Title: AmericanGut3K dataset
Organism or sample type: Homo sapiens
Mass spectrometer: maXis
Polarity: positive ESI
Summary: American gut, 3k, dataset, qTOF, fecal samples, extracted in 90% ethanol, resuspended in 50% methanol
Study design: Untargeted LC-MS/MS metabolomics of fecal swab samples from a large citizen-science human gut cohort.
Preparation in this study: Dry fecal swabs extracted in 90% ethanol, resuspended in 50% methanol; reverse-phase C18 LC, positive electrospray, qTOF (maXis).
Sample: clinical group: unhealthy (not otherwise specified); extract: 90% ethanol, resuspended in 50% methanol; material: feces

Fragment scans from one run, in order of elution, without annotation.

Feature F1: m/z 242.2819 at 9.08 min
83.0831(2%)
85.0996(14%)
147.1266(2%)
197.9881(2%)
207.0965(3%)
219.8921(2%)
229.7615(2%)
238.0072(3%)
242.2838(100%)

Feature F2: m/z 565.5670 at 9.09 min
99.0765(16%)
117.0894(8%)
182.0930(8%)
262.1248(8%)
282.2773(100%)
283.2836(20%)
291.2312(14%)
299.3027(24%)
300.3114(9%)
309.3307(26%)
310.3105(93%)
311.3171(12%)
327.3333(8%)
407.0061(11%)
547.5587(8%)
562.5310(10%)
563.3625(21%)
565.5694(95%)

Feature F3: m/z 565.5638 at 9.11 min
79.0636(5%)
83.0897(5%)
115.0768(5%)
117.0916(7%)
157.1252(5%)
204.1567(5%)
281.2888(6%)
282.2788(82%)
283.2788(15%)
299.3007(13%)
309.3302(22%)
310.3093(53%)
311.3145(19%)
327.3330(24%)
328.3480(9%)
562.3323(5%)
563.3849(16%)
565.5655(100%)

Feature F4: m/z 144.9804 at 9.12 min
85.0401(7%)
104.0451(19%)
121.9649(100%)
129.0266(3%)
131.9624(19%)
133.9597(3%)
144.9835(38%)

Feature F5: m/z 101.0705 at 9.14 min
98.2023(4%)
101.0694(100%)

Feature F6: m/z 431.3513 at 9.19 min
97.0763(4%)
98.9844(48%)
123.0831(4%)
123.1154(4%)
128.0614(4%)
151.0742(8%)
165.1658(4%)
167.0710(26%)
168.0717(7%)
169.0351(5%)
177.0909(8%)
179.1084(5%)
193.0853(5%)
221.1163(5%)
267.1711(4%)
415.2751(5%)
429.2916(14%)
431.3555(100%)

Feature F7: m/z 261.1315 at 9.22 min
90.9769(5%)
131.0591(7%)
135.0702(7%)
216.1161(5%)
261.1319(100%)

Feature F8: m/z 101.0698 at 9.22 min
100.0741(22%)
100.1133(11%)
101.0699(100%)

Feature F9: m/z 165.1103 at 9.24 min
83.0585(9%)
124.0838(52%)
148.0884(19%)
149.0282(6%)
165.1129(100%)

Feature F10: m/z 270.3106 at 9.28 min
85.1008(50%)
102.0878(77%)
104.9913(42%)
152.0031(42%)
186.1510(48%)
235.1312(100%)
243.1209(45%)
251.2003(55%)
252.2726(67%)

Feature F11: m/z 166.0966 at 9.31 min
80.9474(3%)
84.0422(4%)
102.0456(3%)
122.0612(2%)
124.0872(79%)
125.0690(2%)
125.0920(2%)
136.0975(2%)
148.0869(8%)
166.0969(100%)

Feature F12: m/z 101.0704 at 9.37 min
100.0764(12%)
101.0320(4%)
101.0691(100%)

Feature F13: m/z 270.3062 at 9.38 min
87.0890(60%)
108.0421(50%)
126.1374(38%)
148.0879(32%)
157.0064(42%)
181.0612(58%)
230.1371(100%)
244.1735(52%)

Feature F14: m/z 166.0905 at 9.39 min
79.0512(2%)
83.0606(4%)
84.0451(11%)
122.0844(4%)
124.0865(100%)
125.0880(15%)
138.0673(2%)
148.0918(9%)
149.0646(3%)
150.0662(2%)
152.0040(3%)

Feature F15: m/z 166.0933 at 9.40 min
80.0510(3%)
84.0331(3%)
84.0468(2%)
85.0419(3%)
123.0997(3%)
124.0506(2%)
124.0864(93%)
125.0761(11%)
126.0619(2%)
136.0753(2%)
137.1080(2%)
142.9654(3%)
148.0839(3%)
149.0672(3%)
166.0961(100%)

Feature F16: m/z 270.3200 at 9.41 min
85.0990(67%)
104.0077(91%)
107.0838(76%)
149.0792(70%)
152.0057(70%)
184.0584(55%)
199.1252(61%)
227.2586(58%)
230.1453(67%)
231.1198(100%)
236.8792(85%)
238.1720(82%)

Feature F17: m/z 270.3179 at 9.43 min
84.9248(8%)
140.1193(3%)
156.0099(4%)
184.8965(5%)
203.0583(4%)
230.1381(4%)
242.1026(3%)
251.1403(6%)
254.2137(4%)
268.3096(4%)
270.3155(100%)

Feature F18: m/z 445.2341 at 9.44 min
104.0109(9%)
107.9645(12%)
135.1022(10%)
137.0516(7%)
165.1713(9%)
183.0719(9%)
183.1000(8%)
184.8844(20%)
191.0016(8%)
225.1000(8%)
249.1333(8%)
368.8177(8%)
399.0201(8%)
399.2430(15%)
442.3861(8%)
443.1833(8%)
443.3329(86%)
445.2402(100%)

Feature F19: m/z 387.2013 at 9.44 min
80.9467(29%)
121.0910(35%)
140.0701(53%)
149.0088(27%)
178.0775(26%)
184.8859(26%)
283.2439(35%)
299.0602(38%)
325.1990(27%)
339.3520(52%)
340.2589(33%)
340.3561(33%)
341.1938(70%)
384.1862(30%)
385.2519(100%)
385.2877(99%)

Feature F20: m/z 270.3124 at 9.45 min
86.1038(3%)
95.0151(3%)
95.0885(3%)
112.1192(2%)
125.0131(2%)
136.1134(5%)
148.0051(3%)
148.0869(5%)
162.9092(2%)
167.0694(3%)
188.9069(2%)
213.1362(3%)
230.1424(4%)
241.1791(3%)
251.9635(2%)
254.2171(3%)
268.2587(3%)
270.3163(100%)

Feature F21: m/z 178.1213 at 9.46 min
83.0704(6%)
111.0513(8%)
119.0488(23%)
122.0966(4%)
148.0873(6%)
149.1050(8%)
178.1239(100%)

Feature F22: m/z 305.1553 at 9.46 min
80.9453(7%)
114.0592(7%)
169.0383(8%)
188.0782(6%)
190.1329(6%)
212.2384(11%)
213.2384(7%)
244.1689(6%)
246.1170(6%)
303.2505(4%)
305.1589(100%)

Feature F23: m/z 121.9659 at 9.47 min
108.0642(10%)
121.9645(100%)

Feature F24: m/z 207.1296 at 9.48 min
83.0581(10%)
121.0704(9%)
130.0678(8%)
139.0852(9%)
148.0858(40%)
165.1140(100%)
165.1742(6%)
166.1014(24%)
189.0670(5%)

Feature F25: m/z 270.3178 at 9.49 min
85.1023(13%)
103.0510(5%)
148.0869(12%)
156.0116(8%)
163.0764(8%)
202.0269(9%)
224.1480(5%)
225.0504(6%)
242.2432(6%)
254.2417(8%)
270.3153(100%)

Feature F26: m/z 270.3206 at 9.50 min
86.1069(78%)
101.0680(75%)
102.0684(81%)
109.0014(100%)
140.1511(56%)
149.0761(81%)
170.9877(72%)
172.0618(72%)
187.1012(81%)
198.0863(78%)
225.1104(91%)
227.2582(66%)
229.0866(84%)
229.1052(84%)
230.1392(69%)
268.1421(87%)

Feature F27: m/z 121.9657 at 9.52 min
98.9486(7%)
121.9658(100%)

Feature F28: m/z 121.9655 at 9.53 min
105.0661(7%)
120.0789(6%)
121.9656(100%)

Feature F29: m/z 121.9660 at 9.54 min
82.0661(9%)
83.0632(8%)
121.9660(100%)

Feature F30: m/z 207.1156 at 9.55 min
83.0612(47%)
93.0450(17%)
124.0807(34%)
125.0662(15%)
125.0835(17%)
148.0842(100%)
163.1234(23%)
165.1117(89%)
166.0981(43%)

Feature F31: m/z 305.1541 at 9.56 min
91.0509(9%)
137.0481(5%)
140.9016(4%)
185.0839(5%)
212.2364(4%)
221.1044(5%)
264.1554(5%)
265.1448(6%)
303.1062(5%)
303.1426(7%)
305.1583(100%)

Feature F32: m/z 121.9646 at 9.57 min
108.1400(5%)
121.9655(100%)

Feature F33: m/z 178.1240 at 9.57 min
91.0510(6%)
119.0496(9%)
123.9099(5%)
137.0893(3%)
150.0991(6%)
151.1254(5%)
178.1250(100%)

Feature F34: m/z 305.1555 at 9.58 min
99.0790(5%)
101.0710(10%)
105.0680(7%)
120.0818(9%)
139.1129(7%)
161.0921(8%)
190.0258(9%)
212.2287(8%)
220.1145(5%)
239.1308(5%)
261.1199(8%)
303.1445(15%)
303.2708(5%)
303.2936(5%)
305.1561(100%)

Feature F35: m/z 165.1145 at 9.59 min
80.0475(6%)
80.9457(4%)
82.0634(6%)
83.0580(6%)
84.0437(5%)
109.1070(5%)
121.0770(8%)
123.0895(9%)
124.0873(100%)
125.0136(4%)
125.0671(7%)
126.0894(7%)
137.0697(7%)
147.0910(4%)
148.0883(23%)
165.1125(83%)

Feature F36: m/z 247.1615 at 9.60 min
124.0362(4%)
124.0855(100%)
125.0911(16%)
137.0917(4%)
162.1089(4%)
165.1084(7%)
206.1413(6%)
220.0929(4%)
247.1617(12%)

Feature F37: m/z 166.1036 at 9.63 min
80.9440(3%)
83.0586(11%)
84.0631(6%)
106.9041(3%)
108.9976(4%)
119.0591(7%)
123.0920(3%)
124.0515(5%)
124.0863(100%)
125.0656(14%)
125.0878(5%)
126.0724(3%)
148.0855(5%)
149.0683(3%)
150.0782(3%)
151.0645(6%)

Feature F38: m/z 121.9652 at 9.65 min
105.0667(7%)
121.9663(100%)

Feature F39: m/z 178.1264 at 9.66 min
91.0535(15%)
119.0480(11%)
120.0781(3%)
136.0855(3%)
159.9485(2%)
178.1231(100%)

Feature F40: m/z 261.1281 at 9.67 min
90.9765(14%)
126.0258(6%)
203.1258(8%)
261.1288(100%)

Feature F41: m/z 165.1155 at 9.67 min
79.0525(6%)
83.0606(10%)
85.9425(5%)
106.0643(6%)
123.0792(6%)
123.0922(7%)
124.0858(99%)
125.0675(8%)
125.0871(13%)
126.0671(5%)
148.0902(6%)
148.1065(6%)
149.0843(8%)
165.1120(100%)

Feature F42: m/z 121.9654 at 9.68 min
106.0707(6%)
121.9645(100%)

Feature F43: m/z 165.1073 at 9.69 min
83.0589(15%)
120.0803(4%)
123.0955(6%)
124.0872(100%)
125.0719(8%)
125.0912(5%)
148.0851(19%)
149.0751(4%)

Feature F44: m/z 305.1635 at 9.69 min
114.0637(39%)
182.9716(36%)
212.1598(46%)
212.2368(57%)
227.1384(43%)
230.1337(66%)
231.0438(45%)
238.0561(100%)
241.0243(48%)
286.9680(61%)
303.1344(43%)

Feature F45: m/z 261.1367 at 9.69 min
90.9743(100%)
124.0881(29%)
136.0864(29%)
201.0736(26%)
216.0917(28%)

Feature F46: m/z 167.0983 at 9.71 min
85.0396(4%)
124.0864(100%)
125.0855(23%)
149.0896(3%)
150.0684(4%)
167.0973(12%)

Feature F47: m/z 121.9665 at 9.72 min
81.0442(3%)
121.9654(100%)

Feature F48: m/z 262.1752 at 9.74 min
90.9746(30%)
150.0667(48%)
162.0907(30%)
188.0830(47%)
202.0564(36%)
260.1674(29%)
262.1742(100%)

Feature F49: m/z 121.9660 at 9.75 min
82.0379(6%)
121.9648(100%)

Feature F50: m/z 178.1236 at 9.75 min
119.0468(29%)
135.1098(5%)
136.0847(4%)
160.0073(5%)
176.0644(4%)
178.1220(100%)

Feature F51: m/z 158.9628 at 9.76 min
85.0406(21%)
90.9756(100%)
99.0555(10%)
122.0757(7%)
143.0617(5%)

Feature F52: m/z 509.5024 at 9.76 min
135.0989(8%)
226.2117(7%)
254.2491(100%)
255.2512(25%)
271.2759(17%)
272.2822(11%)
281.2932(24%)
282.1300(7%)
282.2803(77%)
283.2803(41%)
284.1750(7%)
284.2847(15%)
299.3047(26%)
302.3155(8%)
322.1310(7%)
506.9729(8%)
507.3159(8%)
509.5061(70%)

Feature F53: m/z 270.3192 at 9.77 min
85.1043(3%)
137.0734(4%)
146.0727(3%)
147.0131(4%)
148.0881(4%)
149.0929(3%)
172.0837(2%)
184.9466(3%)
189.0736(3%)
211.0377(3%)
225.1259(4%)
230.1356(8%)
240.0905(3%)
252.9534(2%)
270.3159(100%)

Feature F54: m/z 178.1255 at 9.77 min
91.0558(7%)
104.9941(6%)
119.0487(32%)
134.0729(5%)
159.9646(7%)
160.0986(4%)
163.1018(4%)
176.1094(4%)
178.1218(100%)

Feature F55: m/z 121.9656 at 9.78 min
79.0544(7%)
121.9666(100%)

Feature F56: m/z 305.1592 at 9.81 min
91.0516(5%)
113.0601(3%)
138.9051(3%)
152.0054(5%)
168.0441(5%)
170.0293(5%)
178.0049(4%)
190.0250(8%)
197.1795(7%)
212.2403(10%)
235.2525(3%)
237.0919(2%)
244.0961(5%)
258.0031(2%)
290.1139(3%)
303.1443(8%)
305.1566(100%)

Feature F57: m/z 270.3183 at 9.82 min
85.1007(6%)
140.0673(6%)
141.1611(4%)
148.0862(6%)
153.0058(6%)
174.0728(3%)
187.1066(7%)
200.0138(3%)
201.0464(5%)
230.1504(5%)
230.2603(7%)
254.2521(3%)
270.3148(100%)

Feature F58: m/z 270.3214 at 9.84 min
104.0075(52%)
107.0710(54%)
124.0820(62%)
157.0851(50%)
159.0731(46%)
184.8884(58%)
185.9607(50%)
189.1207(48%)
225.1419(58%)
227.2532(38%)
229.0815(38%)
230.1155(52%)
230.1399(100%)
231.1433(38%)
252.1942(46%)

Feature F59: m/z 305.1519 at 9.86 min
91.0538(9%)
104.0096(8%)
107.9685(9%)
124.0760(8%)
126.0515(7%)
151.0128(8%)
158.9647(7%)
190.0196(7%)
191.0163(7%)
209.0880(7%)
211.0969(7%)
212.2054(6%)
212.2332(19%)
213.2411(6%)
245.2309(7%)
257.9859(9%)
287.1086(6%)
305.1561(100%)

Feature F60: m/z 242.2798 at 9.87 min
85.1018(100%)
123.0832(19%)
159.0978(13%)
181.0933(13%)
199.0829(13%)
201.1362(14%)

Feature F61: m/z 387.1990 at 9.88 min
80.9482(9%)
87.9778(3%)
90.9775(10%)
133.0795(4%)
162.8834(5%)
163.0006(3%)
218.9137(4%)
260.1389(4%)
305.9798(3%)
317.9130(4%)
318.9923(3%)
341.0934(3%)
341.1927(6%)
342.1960(3%)
371.2320(7%)
385.2556(15%)
385.2853(20%)
387.2002(100%)

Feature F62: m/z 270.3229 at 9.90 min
80.9476(56%)
85.1008(100%)
135.0069(50%)
154.0599(56%)
172.0898(89%)
189.0886(56%)
202.0175(83%)
226.2532(47%)
255.1304(61%)
268.2613(94%)

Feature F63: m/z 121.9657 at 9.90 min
121.9660(100%)
122.0788(4%)
122.0971(12%)

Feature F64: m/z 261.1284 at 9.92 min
89.9789(5%)
90.9744(8%)
179.0816(4%)
202.1374(5%)
241.1039(5%)
261.1290(100%)

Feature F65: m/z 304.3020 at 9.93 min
91.0553(17%)
138.8997(12%)
147.0129(12%)
155.9687(24%)
168.0374(45%)
183.0158(27%)
190.0200(31%)
191.0179(39%)
202.0605(16%)
205.1699(12%)
212.2338(71%)
219.0794(15%)
234.9918(12%)
235.0256(14%)
250.1181(17%)
258.0096(22%)
302.3018(15%)
304.3013(100%)

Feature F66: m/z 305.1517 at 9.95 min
87.9744(61%)
90.9761(55%)
91.0526(36%)
104.0063(100%)
138.9115(58%)
151.0095(29%)
152.0143(48%)
154.1081(29%)
169.0025(30%)
169.0311(36%)
172.0081(46%)
172.9895(41%)
190.0228(91%)
203.1517(33%)
212.2403(43%)
247.0822(35%)
258.0097(49%)
303.1366(55%)

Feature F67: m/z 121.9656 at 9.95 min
103.9470(2%)
105.0707(2%)
108.0681(2%)
121.9651(100%)

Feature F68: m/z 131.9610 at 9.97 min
86.0973(13%)
121.9650(100%)
122.9734(5%)
130.1590(11%)

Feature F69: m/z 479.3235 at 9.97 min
90.9755(8%)
98.9842(18%)
129.0507(7%)
142.9535(6%)
147.0137(6%)
160.0089(9%)
241.0389(8%)
245.1488(6%)
280.9933(6%)
292.9128(8%)
309.0368(15%)
314.9314(15%)
317.1438(6%)
359.2170(6%)
363.1067(7%)
477.2267(9%)
477.3089(7%)
479.3232(100%)

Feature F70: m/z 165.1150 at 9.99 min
82.0649(5%)
83.0574(6%)
84.0450(5%)
121.0880(6%)
123.0135(3%)
123.0534(4%)
123.0909(3%)
124.0862(100%)
125.0770(11%)
137.0700(6%)
148.0855(20%)
149.0895(5%)
165.1125(65%)

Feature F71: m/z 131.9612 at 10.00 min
86.0956(24%)
90.9707(5%)
98.9490(6%)
103.9585(9%)
121.9651(100%)
131.9618(13%)

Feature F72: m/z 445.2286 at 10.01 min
96.9210(19%)
107.9669(22%)
157.0137(25%)
161.0814(20%)
221.0194(25%)
226.9458(21%)
233.0264(17%)
235.0759(29%)
255.0004(20%)
278.8900(19%)
312.9454(26%)
359.9860(20%)
369.2855(19%)
389.0223(20%)
400.2437(19%)
401.0426(22%)
443.3022(48%)
443.3303(100%)

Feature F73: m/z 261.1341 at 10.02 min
90.9765(13%)
126.0262(4%)
132.0587(4%)
156.0098(6%)
175.0620(3%)
181.0022(5%)
214.1415(4%)
246.1244(5%)
259.1076(3%)
261.1306(100%)

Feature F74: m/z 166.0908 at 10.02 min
81.0427(4%)
83.0582(11%)
84.0416(4%)
123.0514(3%)
124.0339(5%)
124.0861(100%)
125.0676(9%)
125.0824(7%)
148.0852(18%)
149.0678(3%)
164.0769(4%)
